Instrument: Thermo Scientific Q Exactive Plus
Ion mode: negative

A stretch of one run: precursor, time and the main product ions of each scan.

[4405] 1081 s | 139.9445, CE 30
<mz>50.454 67.055 68.182 68.186 70.850 93.514 97.437 97.443 99.926 115.280 115.502</mz>
<y>23 23 100 57 24 24 51 37 83 22 23</y>

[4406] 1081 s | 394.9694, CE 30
<mz>56.996 67.969 67.974 124.001 129.101 173.979 191.989 227.222 241.965</mz>
<y>49 62 94 25 21 100 30 24 60</y>

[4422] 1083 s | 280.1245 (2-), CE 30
<mz>76.959 96.960 97.441 280.124 463.289 464.289</mz>
<y>4 53 2 100 8 2</y>

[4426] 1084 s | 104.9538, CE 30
<mz>56.188 70.625 86.948</mz>
<y>100 73 96</y>

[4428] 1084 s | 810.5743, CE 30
<mz>78.959 90.065 96.970 112.985 129.976 241.012 259.022 810.572</mz>
<y>81 6 14 7 5 63 32 100</y>

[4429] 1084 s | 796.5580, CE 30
<mz>67.897 78.959 96.969 112.986 241.012 259.022 796.557</mz>
<y>9 86 13 7 59 35 100</y>

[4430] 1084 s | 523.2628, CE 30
<mz>73.029 78.959 96.960 112.985 152.996 222.266 248.960 278.070 295.266 318.874 318.954 437.268 465.306 523.257</mz>
<y>12 40 79 69 100 12 21 11 16 10 15 20 51 23</y>

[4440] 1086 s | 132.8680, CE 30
<mz>50.278 50.320 54.483 57.709 96.303 97.440 132.868</mz>
<y>43 50 44 46 50 72 100</y>

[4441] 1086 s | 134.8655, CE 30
<mz>65.301 69.525 69.528 98.935 102.355 102.879 107.444 134.865</mz>
<y>15 19 28 16 17 16 15 100</y>

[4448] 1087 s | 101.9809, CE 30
<mz>69.977 77.422 88.792 93.706 97.441</mz>
<y>100 55 43 47 55</y>

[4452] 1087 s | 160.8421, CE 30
<mz>125.873 157.863 160.842</mz>
<y>1 1 100</y>

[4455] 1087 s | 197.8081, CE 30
<mz>160.842 162.839 197.808</mz>
<y>39 98 100</y>

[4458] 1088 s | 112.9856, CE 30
<mz>51.703 64.673 66.806 69.402 69.406 80.793 97.440 108.781</mz>
<y>33 34 33 42 100 43 63 40</y>

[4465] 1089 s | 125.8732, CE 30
<mz>58.187 58.910 59.309 66.009 69.195 97.440 98.672 104.141 122.217</mz>
<y>39 44 41 48 100 59 41 46 54</y>

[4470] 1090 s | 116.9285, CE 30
<mz>66.002 86.006 112.138 112.863</mz>
<y>79 99 100 89</y>

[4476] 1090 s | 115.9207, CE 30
<mz>50.964 51.598 61.509 70.627 90.706</mz>
<y>78 81 86 100 94</y>

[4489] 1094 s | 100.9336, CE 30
<mz>51.015 97.681</mz>
<y>100 80</y>

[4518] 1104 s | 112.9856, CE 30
<mz>59.189 91.608</mz>
<y>95 100</y>

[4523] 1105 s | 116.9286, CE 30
<mz>70.417 97.440</mz>
<y>100 74</y>

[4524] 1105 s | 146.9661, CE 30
<mz>58.959 61.988 87.925 90.934 102.949 123.946</mz>
<y>3 100 9 6 17 5</y>

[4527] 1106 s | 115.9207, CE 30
<mz>52.842 103.263 106.652</mz>
<y>75 100 77</y>

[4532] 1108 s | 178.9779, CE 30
<mz>90.998 104.928 134.988 178.978</mz>
<y>29 9 100 21</y>

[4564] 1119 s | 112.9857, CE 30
<mz>50.614 50.796 60.584 72.080</mz>
<y>83 95 81 100</y>

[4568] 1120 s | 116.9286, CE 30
<mz>62.229 71.203 81.261 89.759 91.397 98.123</mz>
<y>63 62 100 65 71 66</y>

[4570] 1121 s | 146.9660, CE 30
<mz>61.988 87.925 90.933 102.949</mz>
<y>100 6 4 14</y>

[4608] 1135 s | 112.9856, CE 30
<mz>50.339 53.803 61.782 95.393 104.455</mz>
<y>77 82 77 81 100</y>

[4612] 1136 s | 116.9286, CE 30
<mz>61.571 90.089 104.048</mz>
<y>80 89 100</y>

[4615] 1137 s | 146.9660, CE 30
<mz>61.988 87.925 90.933 102.949 123.946</mz>
<y>100 5 4 13 3</y>

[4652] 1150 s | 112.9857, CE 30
<mz>50.446 59.286 109.146</mz>
<y>100 95 98</y>

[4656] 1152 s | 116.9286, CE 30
<mz>60.552 81.109 97.439 102.999</mz>
<y>74 100 99 81</y>

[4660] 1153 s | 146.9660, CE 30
<mz>58.959 61.988 87.925 89.099 102.949 123.946</mz>
<y>4 100 7 3 27 6</y>

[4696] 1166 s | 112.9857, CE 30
<mz>50.982 54.066 79.105 92.385 97.440 100.833</mz>
<y>72 75 69 78 100 76</y>

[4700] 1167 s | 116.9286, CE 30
<mz>61.090 81.188</mz>
<y>94 100</y>

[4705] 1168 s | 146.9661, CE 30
<mz>61.988 87.925 93.889 102.949 123.946</mz>
<y>100 8 3 23 5</y>

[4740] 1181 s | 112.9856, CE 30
<mz>50.538 85.837</mz>
<y>100 98</y>

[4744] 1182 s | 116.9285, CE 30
<mz>58.898 58.927 58.938 65.956 70.887 73.957 77.916 80.076 82.887 91.020 91.946 99.023 106.147 114.977</mz>
<y>73 77 73 90 73 71 79 73 77 100 82 91 74 97</y>

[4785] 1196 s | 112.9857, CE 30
<mz>53.244 59.853 67.255 70.019 70.629 81.479 95.479 99.103</mz>
<y>83 80 100 84 79 95 96 85</y>

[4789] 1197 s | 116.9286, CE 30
<mz>64.183 73.944 77.793 92.192</mz>
<y>100 76 86 79</y>
